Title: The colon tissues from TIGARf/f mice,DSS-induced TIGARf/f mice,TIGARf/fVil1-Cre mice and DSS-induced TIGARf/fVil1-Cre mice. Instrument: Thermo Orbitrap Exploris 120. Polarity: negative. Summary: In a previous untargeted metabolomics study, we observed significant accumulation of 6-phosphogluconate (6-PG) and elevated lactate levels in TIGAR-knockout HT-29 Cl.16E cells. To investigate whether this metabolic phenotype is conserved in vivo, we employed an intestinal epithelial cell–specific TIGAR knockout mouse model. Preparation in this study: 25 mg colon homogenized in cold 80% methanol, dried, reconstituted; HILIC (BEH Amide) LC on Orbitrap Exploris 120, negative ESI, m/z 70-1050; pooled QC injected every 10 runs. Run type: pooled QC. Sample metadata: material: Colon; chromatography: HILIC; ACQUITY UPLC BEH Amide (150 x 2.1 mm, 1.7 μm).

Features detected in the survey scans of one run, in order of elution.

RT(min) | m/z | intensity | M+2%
4.01 | 841.0347 | 2.3e4 | -
4.01 | 441.0174 | 2.3e4 | -
4.01 | 664.2838 | 2.2e4 | -
4.01 | 598.2534 | 2.2e4 | -
4.01 | 839.0360 | 2.0e4 | -
4.01 | 514.3250 | 2.0e4 | -
4.02 | 756.4868 | 6.5e4 | -
4.02 | 855.5019 | 6.2e4 | -
4.02 | 729.4684 | 4.9e4 | 43
4.02 | 393.9625 | 3.5e4 | -
4.02 | 959.6081 | 3.0e4 | -
4.02 | 939.5201 | 2.2e4 | -
4.02 | 740.2707 | 2.0e4 | -
4.03 | 560.2972 | 1.5e5 | -
4.03 | 563.2719 | 7.9e4 | -
4.03 | 498.2624 | 7.4e4 | -
4.03 | 636.2828 | 6.9e4 | -
4.03 | 536.2526 | 5.7e4 | -
4.03 | 570.3414 | 4.5e4 | -
4.03 | 642.3005 | 2.6e4 | -
4.03 | 753.5125 | 2.4e4 | -
4.04 | 466.2939 | 1.9e5 | 5
4.04 | 466.3296 | 1.3e5 | -
4.06 | 568.3256 | 4.3e4 | -
4.06 | 558.2819 | 3.1e4 | -
4.07 | 537.2556 | 8.9e4 | -
4.07 | 407.2798 | 8.2e4 | -
4.07 | 831.5023 | 3.5e4 | -
4.07 | 524.3341 | 2.8e4 | -
4.07 | 534.2817 | 1.8e5 | 4
4.07 | 833.5181 | 1.8e5 | -
4.07 | 610.2676 | 8.5e4 | -
4.07 | 835.5321 | 8.1e4 | 15
4.07 | 510.2368 | 6.6e4 | 30
4.07 | 616.2857 | 3.5e4 | -
4.07 | 474.2624 | 2.6e4 | -
4.07 | 632.2515 | 2.3e4 | -
4.07 | 550.2544 | 2.2e4 | -
4.07 | 692.2702 | 2.0e4 | -
4.08 | 586.3360 | 1.8e5 | 6
4.08 | 465.9867 | 2.4e4 | -
4.08 | 462.2987 | 2.4e4 | -
4.08 | 539.3336 | 2.3e4 | -
4.08 | 493.3044 | 2.2e4 | -
4.08 | 807.5026 | 5.0e4 | 19
4.09 | 392.9635 | 2.2e4 | -
4.09 | 788.5443 | 2.2e4 | 22
4.09 | 459.9699 | 2.0e4 | -
4.10 | 946.6703 | 1.2e5 | 20
4.10 | 456.9951 | 7.0e4 | -
4.10 | 538.9985 | 6.3e4 | -
4.10 | 903.6631 | 3.5e4 | 20
4.10 | 621.0015 | 2.9e4 | -
4.10 | 612.3147 | 2.8e4 | -
4.10 | 545.0155 | 2.6e4 | -
4.10 | 949.6729 | 2.4e4 | 21
4.10 | 614.9846 | 2.3e4 | -
4.10 | 520.3027 | 1.9e4 | -
4.11 | 1024.6177 | 3.2e4 | 53
4.11 | 833.4534 | 2.0e4 | -
4.11 | 463.0120 | 6.2e4 | -
4.11 | 532.9816 | 2.0e4 | -
4.13 | 496.3044 | 4.2e4 | -
4.13 | 424.2467 | 4.6e4 | -
4.18 | 467.3010 | 3.4e4 | -
4.21 | 397.0289 | 2.7e4 | -
4.21 | 479.0327 | 2.2e4 | -
4.24 | 496.3046 | 1.3e5 | 5
4.31 | 468.2732 | 5.4e4 | -
4.31 | 514.2848 | 2.6e4 | -
4.32 | 571.0862 | 6.5e4 | 7
4.32 | 646.9945 | 5.8e4 | 90
4.32 | 650.9901 | 3.5e4 | 25
4.36 | 625.4185 | 8.5e4 | 9
4.36 | 688.4148 | 2.1e4 | -
4.37 | 584.3209 | 4.2e4 | 8
4.38 | 407.2801 | 4.4e4 | -
4.38 | 593.1306 | 2.5e4 | -
4.40 | 438.9676 | 2.8e4 | -
4.51 | 501.9853 | 3.2e4 | -
4.51 | 559.9441 | 2.0e4 | -
4.52 | 442.9111 | 2.2e4 | -
4.52 | 500.8696 | 2.0e4 | -
4.52 | 502.8666 | 2.0e4 | -
4.52 | 488.0915 | 2.0e5 | 8
4.52 | 491.0909 | 4.5e4 | -
4.52 | 666.4799 | 2.4e4 | -
4.52 | 468.3076 | 2.2e4 | -
4.53 | 399.0955 | 5.2e4 | 31
4.54 | 437.2672 | 2.4e4 | -
4.55 | 404.9414 | 2.0e4 | -
4.56 | 837.6651 | 2.5e4 | -
4.56 | 979.3471 | 3.6e4 | -
4.56 | 840.3245 | 2.6e4 | 52
4.57 | 836.0090 | 8.1e4 | -
4.57 | 837.5061 | 4.2e4 | -
4.57 | 836.5074 | 3.4e4 | -
4.57 | 693.3353 | 3.0e4 | -
4.57 | 498.3245 | 2.4e4 | -
4.57 | 839.7442 | 2.3e4 | -
